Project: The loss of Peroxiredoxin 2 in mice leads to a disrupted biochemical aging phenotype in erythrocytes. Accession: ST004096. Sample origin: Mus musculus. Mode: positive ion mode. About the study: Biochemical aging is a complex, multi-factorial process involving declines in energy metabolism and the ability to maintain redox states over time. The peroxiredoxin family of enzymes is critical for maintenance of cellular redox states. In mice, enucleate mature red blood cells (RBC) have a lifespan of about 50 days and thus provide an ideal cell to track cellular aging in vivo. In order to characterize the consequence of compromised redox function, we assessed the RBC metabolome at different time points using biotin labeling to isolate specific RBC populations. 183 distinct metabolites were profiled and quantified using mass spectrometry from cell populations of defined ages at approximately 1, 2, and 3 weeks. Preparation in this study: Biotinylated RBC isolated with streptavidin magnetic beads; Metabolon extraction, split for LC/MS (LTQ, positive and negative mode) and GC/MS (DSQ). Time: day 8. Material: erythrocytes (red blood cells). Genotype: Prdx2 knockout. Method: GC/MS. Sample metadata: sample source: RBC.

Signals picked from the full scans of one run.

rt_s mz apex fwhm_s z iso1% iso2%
348 225.2 6.2e4 1 - - -
348 133.1 1.6e5 2 - - -
348 227.1 8.0e4 1 1 19 20
348 189.1 7.1e4 1 - - -
348 119.6 6.8e4 2 - - -
348 135.1 6.5e4 1 - - -
348 66.2 9.4e4 2 - - -
348 58.1 8.0e4 1 - - -
349 56.2 9.3e4 1 - - -
349 253.2 2.1e5 1 1 18 -
349 206.2 9.9e4 4 - - -
350 146.6 1.7e5 2 - - -
350 71.8 7.6e4 2 - - -
350 69.9 7.2e4 1 - - -
350 188.5 7.6e4 4 - - -
351 191.1 1.9e5 1 - - -
351 193.2 7.2e4 1 - - -
352 96.1 6.6e4 2 - - -
352 120.2 6.2e4 2 - - -
352 66.1 6.5e4 2 - - -
354 133.1 9.2e4 1 - - -
354 188.0 8.1e4 2 - - -
355 206.6 1.4e5 2 - - -
356 188.5 1.0e5 1 - - -
356 189.2 6.7e4 2 - - -
357 192.2 1.3e5 1 - - -
358 221.2 6.9e4 1 - - -
358 98.2 9.2e4 2 - - -
358 188.3 2.4e5 2 - - -
358 58.4 1.1e5 2 - - -
358 173.2 9.9e4 2 - - -
358 66.5 9.0e4 2 - - -
358 71.0 6.9e4 2 - - -
358 96.2 6.2e4 1 - - -
359 74.1 2.8e5 2 - - -
359 66.1 2.1e5 2 - - -
359 187.8 1.4e5 1 - - -
359 59.1 1.2e5 2 - - -
359 172.1 1.1e5 2 - - -
359 170.4 1.0e5 1 - - -
359 87.1 9.9e4 2 - - -
359 133.1 8.1e4 2 - - -
359 64.2 6.5e4 1 - - -
359 72.1 2.2e5 3 - - -
359 131.0 1.4e5 1 - - -
359 100.1 1.1e5 2 - - -
359 169.9 1.1e5 2 - - -
359 130.1 1.1e5 2 - - -
359 132.1 1.1e5 2 - - -
359 70.1 7.2e4 3 - - -
359 99.1 1.3e5 2 - - -
359 58.1 7.8e4 2 - - -
359 67.1 6.6e4 3 - - -
360 83.9 6.0e4 3 - - -
360 114.2 8.2e4 1 - - -
361 198.1 7.2e4 2 - - -
361 56.1 6.5e4 2 - - -
361 205.8 6.4e4 2 - - -
361 77.2 1.6e5 3 - - -
361 55.1 6.9e4 3 - - -
362 191.1 1.8e5 3 - - -
362 146.6 1.6e5 2 - - -
362 67.0 7.4e4 1 - - -
362 163.2 6.8e4 2 - - -
362 191.3 1.3e5 2 - - -
362 70.0 8.6e4 2 - - -
362 123.3 8.1e4 1 - - -
362 95.0 7.1e4 1 - - -
362 96.1 6.6e4 3 - - -
362 209.3 6.3e4 1 - - -
363 179.2 1.2e5 1 1 20 -
363 68.8 1.2e5 3 - - -
363 237.0 8.0e4 1 - - -
363 133.1 7.3e4 3 - - -
363 135.1 6.9e4 1 - - -
363 51.1 6.8e4 1 - - -
363 84.1 6.0e4 2 - - -
363 66.0 6.8e4 2 - - -
363 170.2 6.5e4 1 - - -
363 221.1 7.2e4 1 1 22 -
363 86.2 1.0e5 2 - - -
364 120.1 8.8e4 3 - - -
364 149.2 7.5e4 2 - - -
365 237.1 1.2e5 1 - - -
365 95.9 6.6e4 1 - - -
365 208.1 1.9e5 1 - - -
366 72.2 1.7e5 2 - - -
367 209.2 8.2e4 5 - - -
367 208.9 7.5e4 2 - - -
367 84.0 6.4e4 2 - - -
368 216.3 7.1e4 1 - - -
368 149.0 7.0e4 3 1 19 -
368 99.4 1.5e5 2 - - -
368 56.1 1.4e5 2 - - -
368 169.4 7.2e4 1 - - -
368 143.5 6.6e4 1 - - -
369 128.1 2.0e5 1 - - -
369 115.2 1.4e5 1 - - -
369 114.2 8.5e4 2 - - -
369 127.3 6.1e4 1 - - -
